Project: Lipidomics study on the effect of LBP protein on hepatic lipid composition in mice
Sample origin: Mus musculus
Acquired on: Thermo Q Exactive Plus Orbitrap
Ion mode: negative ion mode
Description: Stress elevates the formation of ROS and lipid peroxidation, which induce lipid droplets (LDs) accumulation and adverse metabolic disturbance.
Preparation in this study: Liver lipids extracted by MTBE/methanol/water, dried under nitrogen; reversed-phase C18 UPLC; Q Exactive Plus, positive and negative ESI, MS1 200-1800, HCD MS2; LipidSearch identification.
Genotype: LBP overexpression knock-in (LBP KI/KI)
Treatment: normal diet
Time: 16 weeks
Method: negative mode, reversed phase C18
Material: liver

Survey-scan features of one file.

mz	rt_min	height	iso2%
1146.457	11.67	4.4e4	-
820.581	11.69	2.2e5	-
802.509	11.69	1.4e5	37
262.878	11.69	1.2e5	-
826.637	11.69	1.1e5	-
908.545	11.69	6.9e4	-
252.776	11.69	6.9e4	-
588.688	11.69	6.8e4	-
215.063	11.69	5.1e4	-
249.806	11.69	5.0e4	-
1152.473	11.69	4.5e4	-
262.805	11.69	4.2e4	-
254.773	11.69	3.9e4	-
930.541	11.72	3.3e5	-
998.528	11.72	1.6e5	-
744.476	11.72	1.5e5	-
745.480	11.72	1.3e5	-
1175.283	11.72	1.2e5	-
662.569	11.72	1.0e5	-
1066.514	11.72	1.0e5	-
852.524	11.72	8.8e4	-
906.541	11.72	5.1e4	-
296.229	11.72	4.1e4	-
700.477	11.72	4.1e4	-
714.840	11.72	4.0e4	-
778.572	11.74	1.5e5	-
790.593	11.74	7.9e4	-
800.622	11.76	2.0e5	-
718.460	11.76	1.4e5	-
882.529	11.76	1.2e5	-
1517.894	11.79	1.3e5	-
906.630	11.79	1.2e5	-
834.914	11.79	7.4e4	-
903.402	11.79	5.3e4	-
370.724	11.79	5.0e4	-
469.018	11.79	4.4e4	-
933.917	11.79	4.3e4	-
1618.871	11.81	2.7e5	39
224.802	11.81	2.6e5	-
1483.398	11.81	2.1e5	-
